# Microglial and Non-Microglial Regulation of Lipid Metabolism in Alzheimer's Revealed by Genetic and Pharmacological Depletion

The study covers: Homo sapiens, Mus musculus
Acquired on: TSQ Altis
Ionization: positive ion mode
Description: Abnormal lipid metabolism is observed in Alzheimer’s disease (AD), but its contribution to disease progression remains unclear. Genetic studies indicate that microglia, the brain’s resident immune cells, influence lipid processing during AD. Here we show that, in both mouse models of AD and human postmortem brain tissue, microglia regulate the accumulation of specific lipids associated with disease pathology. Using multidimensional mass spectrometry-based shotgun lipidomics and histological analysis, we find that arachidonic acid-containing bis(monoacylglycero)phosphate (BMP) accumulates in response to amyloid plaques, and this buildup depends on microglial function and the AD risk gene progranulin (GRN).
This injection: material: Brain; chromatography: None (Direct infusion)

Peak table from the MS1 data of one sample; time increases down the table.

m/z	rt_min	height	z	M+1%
974.5	0.04	3.4e5	-	-
930.0	0.06	3.2e5	-	-
645.0	0.07	4.2e5	-	-
985.9	0.07	3.2e5	-	-
970.7	0.07	2.3e5	-	-
920.9	0.08	3.7e5	-	-
513.9	0.08	2.7e5	-	-
534.0	0.08	4.1e5	-	-
888.0	0.08	2.8e5	-	-
597.8	0.09	3.4e5	-	-
720.0	0.09	3.4e5	-	-
666.1	0.09	3.2e5	-	-
987.2	0.09	3.0e5	-	-
979.7	0.09	2.9e5	-	-
962.7	0.09	2.9e5	-	-
953.1	0.10	3.9e5	-	-
939.4	0.10	3.8e5	-	-
624.5	0.10	3.7e5	-	-
876.1	0.10	3.6e5	-	-
900.3	0.10	3.3e5	-	-
977.8	0.10	2.0e5	-	-
565.9	0.10	2.0e5	-	-
989.0	0.11	4.2e5	1	73
619.1	0.11	3.7e5	-	-
562.8	0.11	3.5e5	-	-
672.7	0.11	3.4e5	-	-
911.9	0.11	3.4e5	-	-
982.2	0.11	3.2e5	-	-
946.9	0.11	2.1e5	-	-
542.7	0.11	1.9e5	-	-
600.9	0.12	4.3e5	-	-
927.5	0.12	3.1e5	-	-
625.1	0.13	4.0e5	-	-
883.6	0.13	4.0e5	-	-
588.6	0.13	4.3e5	-	-
857.7	0.13	3.3e5	-	-
594.7	0.14	4.2e5	1	48
564.7	0.14	3.6e5	-	-
976.5	0.59	4.0e5	-	-
997.7	0.60	3.9e5	-	-
959.5	0.60	3.1e5	-	-
915.8	0.61	3.2e5	-	-
983.9	0.62	3.7e5	-	-
923.9	0.62	3.6e5	-	-
989.6	0.63	3.8e5	-	-
873.9	0.63	3.3e5	-	-
990.3	0.63	3.2e5	-	-
886.4	0.63	3.1e5	-	-
971.1	0.64	4.2e5	-	-
973.6	0.64	3.6e5	-	-
889.8	0.64	3.5e5	-	-
847.2	0.64	3.4e5	-	-
963.2	0.64	3.2e5	-	-
992.0	0.64	2.8e5	-	-
558.1	0.64	2.7e5	-	-
914.1	0.64	2.5e5	-	-
714.0	0.65	4.1e5	-	-
935.1	0.65	3.4e5	-	-
949.1	0.65	2.6e5	-	-
941.9	0.66	3.2e5	-	-
907.8	0.66	3.0e5	-	-
917.2	0.66	1.8e5	-	-
984.4	0.67	4.0e5	-	-
595.6	0.67	3.7e5	-	-
952.6	0.67	2.6e5	-	-
949.4	0.68	3.5e5	-	-
863.7	0.68	3.0e5	-	-
945.2	0.69	4.2e5	-	-
686.9	0.69	4.1e5	-	-
896.1	0.69	4.0e5	-	-
605.6	0.69	3.4e5	-	-
645.8	0.69	3.3e5	-	-
594.0	0.69	3.3e5	-	-
621.9	0.69	2.9e5	-	-
988.7	0.69	3.6e5	-	-
980.0	0.69	3.0e5	-	-
984.0	0.69	2.8e5	-	-
720.1	0.69	2.7e5	-	-
889.0	0.69	1.9e5	-	-
721.7	0.70	4.2e5	-	-
908.4	0.70	4.1e5	-	-
651.0	0.70	3.6e5	-	-
691.0	0.70	3.2e5	-	-
959.1	0.70	3.0e5	-	-
880.9	0.70	1.6e5	-	-
990.7	0.71	3.3e5	-	-
972.0	0.71	3.2e5	-	-
653.8	0.71	3.2e5	-	-
894.1	0.72	4.1e5	-	-
996.5	0.72	3.6e5	-	-
753.9	0.72	2.9e5	-	-
937.8	0.72	2.7e5	-	-
592.0	0.72	2.3e5	-	-
822.7	0.73	4.1e5	-	-
550.0	0.73	3.6e5	-	-
983.2	0.73	3.5e5	-	-
956.0	0.73	3.5e5	-	-
756.0	0.73	3.2e5	-	-
534.2	0.73	3.0e5	-	-
506.6	0.73	2.8e5	-	-
